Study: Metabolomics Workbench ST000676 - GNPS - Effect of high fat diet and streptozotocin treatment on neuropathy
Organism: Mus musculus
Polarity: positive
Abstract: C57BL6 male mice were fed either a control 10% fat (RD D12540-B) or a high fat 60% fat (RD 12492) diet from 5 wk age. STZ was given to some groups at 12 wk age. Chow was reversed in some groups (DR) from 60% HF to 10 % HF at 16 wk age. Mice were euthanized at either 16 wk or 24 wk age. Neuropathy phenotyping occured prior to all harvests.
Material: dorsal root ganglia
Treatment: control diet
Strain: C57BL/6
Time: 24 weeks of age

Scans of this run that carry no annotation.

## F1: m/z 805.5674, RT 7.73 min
143.154	100
143.118	59
690.646	54
414.267	46
415.274	30
413.268	26
685.459	11
769.530	10
745.452	10
620.569	7
788.630	6
752.466	6
774.530	6
663.449	6
769.496	5
142.133	5
745.539	4
745.486	4

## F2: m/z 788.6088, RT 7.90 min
603.536	100
184.073	52
125.108	15
603.569	11

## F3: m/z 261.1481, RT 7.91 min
98.976	100
160.033	42
141.007	35
99.978	31
219.120	24
139.999	23
159.034	22
226.145	21
140.979	19
160.011	16
158.993	15
59.061	12
159.000	12
144.924	12
201.033	10
201.074	7
200.029	7
80.950	7

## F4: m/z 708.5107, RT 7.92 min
708.512	100
663.456	41
607.391	22
551.329	12
495.261	10
430.237	4
383.135	2

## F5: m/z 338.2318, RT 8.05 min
59.062	100
60.084	25
60.066	17
296.190	11
279.176	10
303.299	9
256.261	9
321.323	6
255.135	5
268.266	4
109.096	4

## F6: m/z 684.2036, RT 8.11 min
684.200	100
429.087	19
341.017	11
355.070	10
221.087	6
281.052	4
667.455	4
267.003	3
666.449	2
400.986	2
301.133	2
411.299	2
429.120	2
147.066	1
667.494	1
207.026	1
295.104	1
371.106	1

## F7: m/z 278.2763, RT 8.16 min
149.023	100
205.088	30
158.012	20
98.977	10
121.029	4
218.068	4

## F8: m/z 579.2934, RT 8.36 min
301.142	100
579.292	20

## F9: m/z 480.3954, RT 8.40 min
480.395	100
88.112	57
89.116	21
167.991	17
462.248	8

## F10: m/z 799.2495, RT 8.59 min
799.250	100
391.287	13
392.289	10
59.063	6
149.022	3
167.039	2
279.164	1
347.298	1
739.430	1
409.308	1
636.627	1

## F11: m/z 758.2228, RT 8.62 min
758.222	100
281.050	12
503.106	11
429.088	8
341.014	6
355.070	4
415.043	2
184.072	2
474.986	2
221.084	2
147.063	2
415.022	2
355.084	2
207.026	2
445.120	1
295.088	1
609.278	1
326.968	1

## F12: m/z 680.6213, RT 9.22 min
663.454	100
680.621	64
607.388	32
551.326	22
495.267	17

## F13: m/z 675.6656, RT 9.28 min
640.629	100
675.667	18
360.352	14

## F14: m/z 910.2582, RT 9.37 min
910.257	100
431.083	5
429.093	3
863.575	3
432.084	3
357.068	3
430.086	3
433.082	3
343.021	3
355.069	2
785.306	2
593.266	2
817.540	2
356.067	2
221.082	2
281.052	2
359.062	2
431.110	2

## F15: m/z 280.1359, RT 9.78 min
149.023	100
150.026	100
206.089	17
205.085	7
121.028	5

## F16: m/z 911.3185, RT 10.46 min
911.312	100
607.850	16
608.859	15
609.865	13
610.876	12
606.852	11
611.878	7
612.898	4
613.892	3
864.587	2
846.577	2
832.545	2
908.416	1
594.261	1
816.375	1
853.771	1
851.339	1
612.855	1

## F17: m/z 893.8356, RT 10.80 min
858.712	100
828.666	90
893.827	49
876.722	20
576.382	20
323.092	11
575.374	11
846.671	10
324.099	6
816.643	6
